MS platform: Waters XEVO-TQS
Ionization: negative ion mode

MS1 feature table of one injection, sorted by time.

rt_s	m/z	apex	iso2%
915	119.329	1.1e6	-
915	199.101	1.0e6	-
915	451.070	5.9e5	-
918	140.841	2.1e6	-
918	197.244	1.3e6	-
918	422.008	9.2e5	-
918	449.725	9.1e5	-
918	116.384	6.1e5	-
921	275.028	7.2e5	-
921	123.939	6.0e5	-
923	450.109	2.0e6	-
923	116.448	8.3e5	-
923	267.218	8.3e5	-
923	221.316	4.5e5	-
926	172.468	1.5e6	-
926	118.625	1.5e6	-
926	199.229	8.1e5	-
929	115.296	1.9e6	-
929	197.180	1.6e6	-
929	266.833	1.2e6	-
931	94.616	2.9e6	-
931	296.666	6.5e5	-
931	168.563	6.4e5	-
931	126.116	6.2e5	-
934	76.881	5.3e5	-
937	197.052	2.1e6	-
937	173.364	6.3e5	-
939	95.064	4.0e6	-
942	203.582	1.9e6	-
942	249.036	1.3e6	-
942	159.024	8.0e5	-
942	203.646	7.7e5	-
942	154.606	6.2e5	-
944	166.706	1.0e6	-
947	203.966	6.4e5	-
947	284.118	5.4e5	-
950	114.464	2.8e6	-
950	154.798	1.7e6	-
950	266.705	1.3e6	-
950	123.939	1.0e6	-
950	158.703	6.3e5	-
952	292.633	1.0e6	-
955	140.969	1.9e6	-
955	264.913	1.3e6	-
955	197.308	1.1e6	-
955	285.015	6.6e5	-
958	125.732	1.0e6	-
958	171.252	9.7e5	-
958	284.246	9.6e5	-
958	116.448	8.7e5	-
958	249.228	7.3e5	-
960	159.088	9.9e5	-
963	141.097	1.2e6	-
963	123.683	1.2e6	-
963	158.768	1.2e6	-
963	248.780	7.5e5	-
965	123.811	1.1e6	-
965	60.171	1.1e6	-
965	284.374	1.0e6	-
965	146.667	7.2e5	-
968	140.521	1.4e6	-
968	124.003	1.2e6	-
968	248.844	8.8e5	-
971	169.203	1.9e6	-
971	147.115	1.2e6	-
973	62.347	1.8e6	-
973	267.346	1.4e6	-
981	168.883	3.2e6	-
984	94.424	3.7e6	-
984	196.476	3.7e6	-
987	118.497	3.6e6	-
987	254.414	3.4e6	-
987	275.220	3.3e6	-
987	266.577	3.3e6	-
987	336.804	2.8e6	-
987	140.713	2.5e6	-
987	177.014	2.3e6	-
987	265.361	2.1e6	-
989	310.493	4.1e6	-
989	154.414	4.0e6	-
989	297.306	3.3e6	-
989	155.310	3.2e6	-
989	258.895	2.6e6	-
989	166.834	2.2e6	-
992	221.188	4.3e6	-
992	284.054	4.3e6	-
992	235.208	4.1e6	-
992	138.024	3.9e6	-
992	233.416	3.7e6	-
992	141.225	3.3e6	-
992	143.210	3.3e6	-
992	339.621	3.3e6	-
992	254.478	3.2e6	-
992	276.756	3.0e6	-
992	257.999	2.9e6	-
992	169.011	2.8e6	-
992	114.528	2.8e6	-
992	258.703	2.6e6	-
992	258.959	2.5e6	-
992	220.740	2.3e6	-
